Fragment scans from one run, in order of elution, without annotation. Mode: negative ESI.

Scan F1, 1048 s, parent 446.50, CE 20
{"mz_values": [426.88,303.04,323.00,316.96,346.85,386.95,428.87,383.00,363.00,282.99,378.88,364.83,326.93,361.00,299.01,215.24,324.97,300.96,318.91,340.93,343.20,348.77],
 "intensity_values": [999,724,557,514,471,471,456,449,398,384,376,369,253,239,232,217,217,210,210,210,181,166]}

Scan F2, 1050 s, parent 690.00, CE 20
{"mz_values": [689.82,392.99,391.80,439.90,669.86,521.93,381.01,525.77,384.10,497.97,449.50,414.02,374.05,437.96,541.88,352.92,377.92,441.05,597.55,609.77,629.97,671.47],
 "intensity_values": [999,597,467,454,428,363,350,324,272,260,234,221,195,195,182,169,169,156,156,156,156,156]}

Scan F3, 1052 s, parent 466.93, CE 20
{"mz_values": [466.87,322.97,342.92,362.98,302.97,446.90,386.90,406.92,366.94,426.89,370.84,315.02,311.05,300.98,354.93,358.99,344.95,448.88,318.95,346.93,340.96,330.96],
 "intensity_values": [999,303,290,247,227,194,192,151,140,133,131,126,111,107,105,81,78,78,74,74,72,70]}

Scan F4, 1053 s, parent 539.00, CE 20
{"mz_values": [538.92,518.92,334.96,374.93,458.89,478.90,520.78,354.92,414.95,394.94,310.95,498.87,307.00,418.89,438.89,330.96,373.02,350.95,370.92,435.03,322.94,305.02],
 "intensity_values": [999,336,278,278,220,218,212,199,199,197,173,160,144,136,136,131,129,126,126,126,121,113]}

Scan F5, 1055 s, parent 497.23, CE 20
{"mz_values": [496.92,312.99,456.91,372.94,332.98,476.90,352.95,416.89,304.99,432.90,436.90,360.94,392.95,314.96,324.92,497.50,376.94,350.91,307.07,336.92,368.97,322.96],
 "intensity_values": [999,409,246,234,217,173,165,152,144,144,142,123,119,117,115,113,100,98,90,85,83,81]}

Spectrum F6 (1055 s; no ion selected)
{"mz_values": [430.75],
 "intensity_values": [999]}

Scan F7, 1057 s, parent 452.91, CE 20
{"mz_values": [452.91,432.94,329.00,309.00,412.88,434.90,348.97,392.88,372.89,352.96,325.01,320.96,346.99,369.02,393.08,305.03,350.97,344.94,246.94,281.06,453.29,366.97],
 "intensity_values": [999,350,343,286,272,272,256,182,180,164,136,115,110,103,99,97,95,87,74,72,71,69]}

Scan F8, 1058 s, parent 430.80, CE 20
{"mz_values": [430.90,412.75,306.98,410.90,350.96,267.03,390.97,302.97,370.96,326.94,363.04,310.94,287.00,366.97,347.00,186.98,413.15,308.95,233.01,305.00,330.95,315.00],
 "intensity_values": [999,904,447,336,274,238,196,176,150,137,134,127,124,111,108,104,104,98,88,88,85,78]}

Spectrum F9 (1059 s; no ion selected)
{"mz_values": [448.00],
 "intensity_values": [999]}

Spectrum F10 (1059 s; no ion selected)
{"mz_values": [417.00,407.20],
 "intensity_values": [999,500]}

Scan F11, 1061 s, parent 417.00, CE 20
{"mz_values": [416.92,352.82,396.95,336.94,356.96,313.00,398.95,317.00,272.96,376.90,330.93,293.05,311.01,290.96,213.09,332.93,225.00,308.98,128.99,229.00,266.95,325.04],
 "intensity_values": [999,494,434,233,217,159,155,141,136,125,111,108,106,104,102,102,99,99,97,95,83,81]}

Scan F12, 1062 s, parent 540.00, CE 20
{"mz_values": [539.92,357.97,519.84,336.05,355.96,415.93,312.08,334.99,298.10,328.08,261.02,263.10,499.96],
 "intensity_values": [999,677,457,339,322,237,186,169,135,102,68,68,68]}

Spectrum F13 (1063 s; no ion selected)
{"mz_values": [406.36],
 "intensity_values": [999]}

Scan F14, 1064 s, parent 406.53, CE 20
{"mz_values": [406.89,386.95,292.88,366.93,274.84,388.95,346.92,327.01,310.88,306.93,370.86,282.99,342.99,352.82,211.01,228.98,158.95,323.09,214.95,302.94,311.25,250.96],
 "intensity_values": [999,241,239,225,219,208,200,149,141,120,120,112,104,98,69,59,53,43,41,41,41,37]}

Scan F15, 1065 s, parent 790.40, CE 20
{"mz_values": [420.17,319.11,612.80,421.16,352.85,438.19,412.92,703.38,372.95,448.84,507.96,597.79,241.00,430.91,437.15,666.95,446.89,480.91,790.72,427.82,437.94,482.90],
 "intensity_values": [999,674,674,649,524,400,350,325,225,225,225,225,200,200,200,200,150,150,150,125,100,100]}

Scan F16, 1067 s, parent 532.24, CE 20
{"mz_values": [531.90,254.98,491.91,320.05,298.97,367.93,365.97,331.78,274.96,387.88,294.95,411.93,532.52,350.02,328.89,347.91,369.00,381.00,512.06,214.24,307.05,307.93],
 "intensity_values": [999,615,408,341,317,250,231,195,177,171,158,146,146,134,116,116,110,110,110,97,97,97]}

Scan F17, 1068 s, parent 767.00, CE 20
{"mz_values": [766.84,634.58,748.97,629.04,554.88,414.91,402.90,520.85,706.80,604.86,678.99,430.82,445.02,539.08,646.90,502.91,396.95,498.89,578.85,436.93,458.91,467.67],
 "intensity_values": [999,877,571,510,408,387,367,367,367,326,326,285,245,245,245,204,163,163,163,122,122,122]}

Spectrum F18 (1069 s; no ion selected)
{"mz_values": [693.00],
 "intensity_values": [999]}

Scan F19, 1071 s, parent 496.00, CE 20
{"mz_values": [495.90,415.99,375.89,198.97,351.92,475.88,219.02,340.96,305.94,391.85,435.95,292.02,390.85,455.87,364.77,282.92,395.93,193.01,224.96,311.96,344.29,172.11],
 "intensity_values": [999,969,620,484,484,272,212,212,197,197,197,182,182,182,151,136,136,121,121,121,121,106]}

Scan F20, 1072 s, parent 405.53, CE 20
{"mz_values": [172.11,186.14,232.99,385.92,405.24,317.96,365.91,153.11,345.95,388.07,103.04,124.01,305.94,130.99,156.07,187.02,341.96,324.99,317.24,385.02,345.05,214.11],
 "intensity_values": [999,698,370,349,333,322,236,210,183,166,156,150,150,129,107,102,97,91,86,86,81,75]}

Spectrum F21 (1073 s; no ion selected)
{"mz_values": [436.50,455.29,492.50,489.00],
 "intensity_values": [999,500,416,333]}

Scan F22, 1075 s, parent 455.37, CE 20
{"mz_values": [310.96,330.96,434.91,394.95,354.95,374.92,334.93,436.82,414.91,270.94,172.20,306.94,327.33,290.96,315.00,350.95,305.04,316.96,328.98,370.95,311.43,332.97],
 "intensity_values": [999,902,705,556,479,479,375,322,310,270,193,193,193,189,181,177,165,165,157,157,149,149]}

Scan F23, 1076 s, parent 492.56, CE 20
{"mz_values": [492.89,452.90,349.02,432.87,472.91,368.91,412.93,308.99,372.96,388.92,329.00,214.99,301.00,392.93,364.87,366.98,324.97,408.93,360.94,428.95,326.97,304.96],
 "intensity_values": [999,248,220,198,193,178,169,147,142,136,130,129,129,129,127,127,103,98,93,88,85,84]}

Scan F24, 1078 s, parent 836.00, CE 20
{"mz_values": [815.87,419.17,631.90,443.93,373.98,527.83,627.97,383.92,454.83,415.10,438.05,567.90,795.91,367.96,487.91,283.24,475.88,322.05,431.85,650.65,751.80,735.76],
 "intensity_values": [999,469,428,408,367,367,306,285,285,245,245,245,245,224,224,204,204,184,184,184,184,163]}

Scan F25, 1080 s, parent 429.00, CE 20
{"mz_values": [428.90,368.94,408.92,388.93,305.04,329.00,308.96,300.93,348.93,321.02,410.90,325.03,322.96,302.94,364.99,344.97,264.94,284.94,286.91,385.01,143.06,245.05],
 "intensity_values": [999,241,226,210,206,198,173,137,129,112,111,109,104,94,89,85,80,80,75,60,55,50]}

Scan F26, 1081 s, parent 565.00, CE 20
{"mz_values": [564.88,380.96,400.95,340.99,524.87,420.91,360.95,544.94,315.04,411.01,304.98,352.96,396.94,464.90,332.91,481.01,390.86,356.97,402.86,505.01,300.98,335.00],
 "intensity_values": [999,766,718,630,534,504,417,359,349,330,320,320,320,320,310,281,271,252,242,233,204,204]}

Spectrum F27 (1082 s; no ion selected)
{"mz_values": [406.20],
 "intensity_values": [999]}

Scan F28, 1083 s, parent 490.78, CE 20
{"mz_values": [490.90,366.93,450.90,470.93,376.95,410.95,346.97,390.93,317.00,326.99,430.86,426.85,306.99,325.02,318.97,364.95,431.09,472.87,386.93,331.02,370.97,407.01],
 "intensity_values": [999,290,230,195,189,159,144,141,125,117,106,93,91,91,90,77,77,77,75,74,69,69]}

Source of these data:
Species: Mus musculus
Mass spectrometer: ABI Sciex 5500 QTrap
Study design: Lipidomics of mouse embryonic lenses at E18.5 comparing Gpx4 knockout with wild type to test how GPX4 loss affects phospholipids and oxidized phospholipids. Four pooled lens samples per genotype were each acquired with three scan types.
Preparation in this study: Lens homogenized in PBS, chloroform/methanol extraction with NaCl phase separation, dried organic phase reconstituted in chloroform/methanol; reversed-phase C18 LC, negative mode on ABI Sciex 5500 QTrap (EMS with IDA, precursor scans).
Sample: genotype: wild type; material: embryonic eye lens; time: embryonic day 18.5; method: precursor scan 283, negative mode, C18
Study: Deficiency in glutathione peroxidase 4 (GPX4) results in abnormal lens development and newborn cataract
